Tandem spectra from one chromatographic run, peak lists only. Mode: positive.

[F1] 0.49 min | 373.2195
[73.047,7] [91.058,23] [92.057,1] [93.055,5]
[264.880,1] [270.976,3] [285.010,5] [286.010,3]
[287.007,14] [288.006,1] [301.059,1] [305.019,1]
[357.068,4] [373.220,100]

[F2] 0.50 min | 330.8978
[98.985,100] [116.995,2] [174.992,5] [176.989,8]
[258.877,9] [268.263,3] [269.267,22] [284.855,3]
[302.867,10]

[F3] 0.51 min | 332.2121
[98.985,90] [100.989,4] [176.989,9] [242.864,4]
[259.879,7] [260.875,25] [261.856,4] [270.270,9]
[285.856,4] [286.854,7] [303.867,10] [304.864,36]
[320.870,4] [332.212,100]

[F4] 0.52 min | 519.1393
[73.047,4] [86.098,3] [91.058,30] [139.014,3]
[149.045,14] [167.055,52] [239.095,5] [281.052,11]
[299.061,100] [300.062,19] [344.975,28] [345.977,4]
[359.029,14] [437.328,4]

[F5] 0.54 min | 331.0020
[98.985,100] [100.989,2] [174.992,5] [176.989,7]
[258.877,10] [268.264,3] [269.267,20] [270.269,2]
[284.856,3] [302.867,11]

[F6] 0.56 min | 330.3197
[98.984,100] [100.989,2] [116.995,2] [174.992,5]
[176.989,8] [258.877,9] [268.263,35] [269.267,24]
[284.855,3] [301.870,2] [302.867,10]

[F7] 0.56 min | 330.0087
[98.985,100] [116.995,2] [174.992,7] [176.989,5]
[258.877,3] [268.263,65] [269.266,14] [302.867,4]

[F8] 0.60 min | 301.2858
[96.922,3] [120.003,6] [130.003,5] [135.977,5]
[140.068,72] [162.029,41] [169.986,14] [184.011,18]
[185.961,5] [218.983,3] [240.232,100] [241.235,8]
[287.040,3] [301.284,4]

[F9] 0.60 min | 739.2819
[104.107,2] [112.896,3] [140.068,11] [156.042,10]
[184.011,5] [199.985,5] [345.033,2] [372.125,3]
[390.137,4] [432.086,3] [518.183,4] [536.195,12]
[593.216,5] [739.273,100]

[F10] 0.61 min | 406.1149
[96.922,43] [112.896,35] [120.003,60] [135.977,53]
[140.068,99] [156.042,67] [169.986,31] [184.011,100]
[185.960,35] [199.984,41] [201.936,36] [221.018,34]
[271.064,55] [280.092,47]

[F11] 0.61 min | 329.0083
[80.948,2] [96.922,5] [98.985,17] [120.003,3]
[135.977,7] [140.068,32] [153.991,5] [156.042,11]
[214.006,2] [268.263,8] [271.064,100] [272.067,4]

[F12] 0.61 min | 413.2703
[104.107,9] [112.896,17] [120.003,27] [135.977,19]
[140.068,100] [151.951,9] [156.042,42] [164.920,13]
[184.011,50] [199.985,46] [271.063,11] [287.038,13]
[301.140,21] [413.266,31]

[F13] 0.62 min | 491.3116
[112.896,12] [120.003,6] [135.977,7] [140.068,88]
[151.951,4] [156.042,53] [184.011,31] [185.960,7]
[199.985,23] [257.147,100] [258.150,5] [271.064,10]
[287.038,13] [375.028,6]

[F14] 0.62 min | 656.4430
[112.896,18] [114.893,9] [120.003,6] [135.977,11]
[140.068,77] [156.042,100] [157.046,6] [158.040,7]
[184.011,11] [199.985,24] [215.959,8] [257.147,9]
[539.355,52] [540.359,6]

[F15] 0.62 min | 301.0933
[96.922,6] [112.896,5] [135.977,3] [140.068,100]
[141.072,3] [162.029,12] [169.986,7] [184.011,17]
[184.980,3] [185.961,5] [240.232,19]

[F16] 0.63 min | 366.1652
[112.896,5] [114.893,5] [120.003,9] [134.019,2]
[140.068,100] [141.072,3] [156.042,15] [227.100,13]
[249.081,5] [271.064,3]

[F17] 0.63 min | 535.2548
[96.922,5] [112.896,18] [114.893,5] [120.003,7]
[135.977,11] [140.068,100] [156.042,73] [184.011,20]
[185.960,7] [199.985,20] [257.147,19] [271.064,12]
[287.038,18] [345.032,5]

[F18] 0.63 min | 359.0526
[74.097,2] [96.922,10] [112.896,4] [135.977,3]
[140.068,100] [141.071,2] [156.042,6] [169.986,6]
[184.011,14] [185.960,5] [241.154,4] [249.082,4]

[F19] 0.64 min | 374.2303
[96.922,8] [112.896,17] [120.003,17] [135.977,5]
[140.068,100] [141.072,5] [156.042,86] [169.986,34]
[184.011,58] [185.960,13] [199.985,62] [214.006,11]
[227.100,4] [257.147,26]

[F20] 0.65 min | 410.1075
[80.948,3] [96.922,4] [98.919,3] [112.896,6]
[114.893,4] [120.003,12] [135.977,4] [140.068,48]
[156.042,25] [184.011,10] [199.985,4] [215.959,3]
[271.064,100] [272.067,4]

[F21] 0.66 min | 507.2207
[96.922,4] [112.896,10] [120.003,5] [135.977,4]
[140.068,100] [141.072,5] [156.042,68] [184.011,18]
[185.960,5] [199.985,25] [201.935,5] [215.959,5]
[257.147,6] [271.064,8]

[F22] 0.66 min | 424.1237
[96.922,7] [112.896,19] [114.893,14] [120.003,19]
[135.977,8] [140.068,100] [141.072,6] [151.951,4]
[156.042,51] [160.034,5] [169.985,4] [184.011,17]
[185.960,4] [271.064,14]

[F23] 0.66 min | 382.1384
[80.948,5] [96.922,5] [112.896,7] [114.893,4]
[120.003,18] [135.977,11] [140.068,54] [156.042,100]
[169.986,5] [184.011,4] [185.961,3] [257.148,3]
[271.064,7] [287.038,4]

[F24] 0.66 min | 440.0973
[96.922,6] [112.896,11] [114.893,7] [120.003,17]
[135.977,13] [140.068,100] [156.042,56] [184.011,7]
[199.985,5] [221.018,7] [257.147,8] [271.064,17]
[280.092,9] [287.038,7]

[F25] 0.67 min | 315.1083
[80.948,8] [82.945,3] [96.922,3] [120.003,3]
[140.068,100] [141.072,4] [184.011,40] [184.980,2]
[196.868,3] [199.985,23] [257.147,28]

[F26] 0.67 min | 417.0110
[96.922,10] [112.896,6] [114.894,3] [120.003,3]
[135.977,4] [140.068,100] [141.072,2] [156.042,17]
[169.986,5] [180.895,2] [184.011,14] [185.960,6]
[271.064,9] [280.092,2]

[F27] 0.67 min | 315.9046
[80.948,3] [96.922,4] [104.107,3] [120.003,4]
[140.068,100] [141.072,5] [156.042,18] [169.986,3]
[184.011,25] [184.980,3] [185.961,3] [199.985,26]
[257.147,20] [258.150,3]

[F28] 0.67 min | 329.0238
[80.948,4] [96.922,11] [98.985,9] [114.893,2]
[135.977,5] [140.068,55] [153.991,7] [156.042,27]
[214.006,3] [268.263,4] [271.064,100] [272.067,5]

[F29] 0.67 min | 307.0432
[80.948,8] [96.922,5] [112.896,16] [114.893,5]
[134.019,7] [140.068,16] [156.042,5] [160.035,4]
[180.894,9] [214.948,8] [249.083,17] [267.080,8]
[271.064,100] [272.067,4]

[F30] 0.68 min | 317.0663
[80.948,11] [96.922,9] [112.896,12] [140.068,93]
[141.072,12] [156.042,100] [169.986,13] [184.011,8]
[185.961,17] [199.985,24] [201.935,9] [257.147,21]
[259.030,12] [260.027,8]

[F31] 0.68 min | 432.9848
[80.948,4] [96.922,5] [112.896,13] [120.003,4]
[140.068,100] [141.072,6] [156.042,81] [169.986,4]
[184.011,41] [185.960,9] [199.985,18] [257.147,15]
[271.064,20] [375.028,5]

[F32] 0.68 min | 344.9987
[80.948,4] [96.922,17] [112.896,7] [118.086,4]
[120.003,5] [140.068,100] [141.072,5] [156.042,32]
[169.986,8] [184.011,59] [184.980,3] [214.006,7]
[271.064,23] [287.038,32]

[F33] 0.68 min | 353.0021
[80.948,6] [90.977,4] [96.922,7] [98.919,5]
[112.896,4] [118.086,20] [120.003,19] [140.068,100]
[156.042,15] [169.986,5] [184.011,9] [214.006,13]
[293.111,4] [295.109,5]

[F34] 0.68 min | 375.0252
[80.948,8] [96.922,9] [104.107,6] [112.896,18]
[140.068,70] [141.072,6] [156.042,100] [169.986,20]
[184.011,36] [185.961,15] [199.985,30] [201.935,9]
[214.006,8] [257.147,14]

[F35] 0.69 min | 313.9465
[80.948,8] [82.945,3] [112.896,3] [120.003,14]
[135.977,5] [140.068,100] [141.072,3] [156.042,5]
[184.011,13] [185.961,2] [196.868,5] [257.147,13]

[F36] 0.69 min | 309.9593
[80.948,19] [82.945,9] [96.922,23] [98.919,6]
[120.003,37] [134.019,14] [135.977,54] [140.068,100]
[141.072,7] [156.042,49] [169.986,45] [184.011,96]
[271.064,38] [272.067,7]

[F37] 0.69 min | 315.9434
[80.948,4] [96.922,5] [104.107,4] [120.003,5]
[140.068,100] [141.072,5] [156.042,16] [169.986,3]
[184.011,17] [185.961,3] [199.985,22] [257.147,18]
[258.150,3] [259.030,3]

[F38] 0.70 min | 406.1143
[96.922,41] [112.896,35] [114.893,22] [120.003,16]
[135.977,20] [140.068,99] [156.042,100] [158.040,15]
[169.986,16] [184.011,18] [199.985,13] [221.019,16]
[271.064,14] [280.092,18]

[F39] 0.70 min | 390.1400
[80.948,11] [96.922,12] [112.896,15] [120.003,11]
[135.977,11] [140.068,84] [141.072,12] [156.042,38]
[185.961,13] [199.985,21] [226.069,31] [244.079,12]
[271.064,10] [390.137,100]

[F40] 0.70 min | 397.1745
[80.948,9] [96.922,21] [98.919,7] [104.107,16]
[112.896,14] [120.003,11] [135.977,13] [140.068,100]
[156.042,43] [184.011,31] [221.018,21] [271.064,14]
[279.096,23] [280.093,37]

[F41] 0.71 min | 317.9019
[80.948,8] [96.922,10] [112.896,12] [120.003,10]
[140.068,100] [156.042,88] [169.986,7] [184.011,7]
[185.961,11] [199.985,31] [201.935,10] [257.147,12]
[259.030,19] [260.028,11]

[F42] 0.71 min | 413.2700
[96.922,11] [104.107,7] [112.896,16] [114.893,6]
[120.003,14] [135.977,7] [140.068,100] [141.072,6]
[156.042,52] [164.920,17] [184.011,14] [199.985,14]
[301.140,13] [413.266,17]

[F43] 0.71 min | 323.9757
[80.948,9] [82.945,4] [96.922,7] [112.896,9]
[120.003,11] [135.977,5] [140.068,100] [156.042,15]
[169.986,5] [184.011,33] [185.962,6] [257.147,5]
[267.080,14] [287.038,15]

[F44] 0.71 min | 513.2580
[96.922,7] [112.896,19] [114.893,8] [120.003,8]
[135.977,12] [140.068,100] [156.042,91] [184.011,11]
[265.056,10] [279.095,70] [280.093,17] [287.038,7]
[396.174,63] [397.176,9]

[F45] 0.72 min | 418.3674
[96.922,11] [112.896,16] [118.086,23] [140.068,100]
[156.042,59] [169.986,8] [184.011,16] [185.960,7]
[199.985,11] [240.232,37] [257.147,7] [271.064,24]
[287.038,13] [301.285,14]

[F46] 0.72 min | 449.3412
[59.061,26] [96.922,7] [112.896,14] [120.003,9]
[140.068,100] [141.072,6] [156.042,70] [184.011,9]
[185.960,5] [199.985,16] [201.935,6] [257.147,12]
[271.064,7] [332.166,7]

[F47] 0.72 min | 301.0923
[96.922,5] [112.896,5] [120.003,3] [135.977,4]
[140.068,100] [141.072,3] [162.029,8] [169.986,5]
[184.011,11] [185.961,5] [218.983,3] [240.232,12]

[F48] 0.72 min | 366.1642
[96.922,2] [112.896,3] [114.893,2] [120.003,4]
[140.068,100] [141.072,3] [156.042,14] [219.083,2]
[227.100,9] [249.076,11]

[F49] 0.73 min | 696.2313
[74.097,6] [104.107,5] [112.896,8] [140.068,87]
[156.042,100] [157.046,6] [158.040,7] [199.985,7]
[257.147,16] [444.100,7] [462.065,15] [480.076,7]
[579.144,37] [580.147,6]

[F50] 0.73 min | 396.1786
[104.107,14] [112.896,14] [140.068,71] [156.042,41]
[169.986,11] [184.011,20] [199.985,10] [221.018,19]
[249.082,41] [271.064,12] [279.095,100] [280.093,31]
[287.038,19] [396.175,11]

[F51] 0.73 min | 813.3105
[74.097,4] [104.107,6] [112.896,5] [135.976,2]
[140.068,94] [141.072,5] [156.042,100] [157.046,5]
[158.040,6] [199.985,3] [257.147,21] [432.086,3]
[579.144,9] [739.273,5]

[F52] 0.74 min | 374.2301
[112.896,6] [120.003,6] [140.068,100] [141.072,4]
[156.042,39] [169.986,21] [184.011,13] [185.960,4]
[199.985,16] [219.083,14] [227.100,3] [235.057,8]
[257.147,32] [265.056,3]

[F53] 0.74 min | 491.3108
[112.896,4] [135.977,3] [140.068,78] [141.071,3]
[156.042,36] [184.011,10] [185.960,3] [199.985,7]
[219.083,4] [235.057,2] [257.147,100] [258.150,5]
[271.064,5] [287.038,16]

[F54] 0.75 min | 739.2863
[104.107,6] [140.068,92] [141.072,5] [156.042,100]
[157.046,4] [158.040,5] [199.985,7] [219.083,5]
[235.057,7] [257.147,20] [271.064,6] [287.038,7]
[432.086,9] [536.194,10]

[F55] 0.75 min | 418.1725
[118.086,18] [140.068,100] [141.072,4] [156.042,19]
[169.986,6] [184.011,5] [199.985,7] [219.083,5]
[240.232,27] [257.147,32] [271.064,36] [279.096,5]
[287.038,14] [301.285,12]

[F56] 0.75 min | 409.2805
[118.086,89] [119.090,2] [135.977,3] [140.068,26]
[156.042,19] [160.034,2] [175.119,33] [184.011,12]
[219.083,6] [235.057,4] [235.166,2] [249.082,3]
[271.064,100] [292.197,5]

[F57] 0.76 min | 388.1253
[134.019,12] [140.068,91] [156.042,11] [160.034,15]
[162.029,3] [184.011,15] [199.985,2] [232.055,2]
[249.082,100] [250.085,4] [267.080,3] [271.064,4]
[273.046,4] [299.061,11]

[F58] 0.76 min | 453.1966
[120.081,3] [134.019,8] [140.068,11] [147.076,3]
[156.042,6] [160.034,10] [184.011,3] [227.100,4]
[235.056,2] [249.082,100] [250.085,5] [267.080,8]
[314.167,2] [364.133,3]

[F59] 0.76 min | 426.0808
[59.061,6] [118.086,9] [140.068,54] [141.072,3]
[156.042,15] [162.029,5] [184.011,3] [191.114,3]
[199.985,7] [235.057,3] [265.056,3] [271.064,14]
[287.038,100] [288.041,4]

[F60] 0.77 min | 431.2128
[70.066,4] [86.097,3] [104.107,4] [116.071,9]
[138.053,6] [140.068,11] [184.011,32] [205.118,12]
[227.100,100] [228.103,5] [245.098,4] [258.110,6]
[271.064,18] [342.151,4]

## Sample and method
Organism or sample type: Bathymodiolus brooksi
Mass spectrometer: Q Exactive
Preparation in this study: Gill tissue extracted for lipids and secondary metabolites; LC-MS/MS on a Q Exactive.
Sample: material: gill tissue
Dataset: Bathymodiolus comp
Accession: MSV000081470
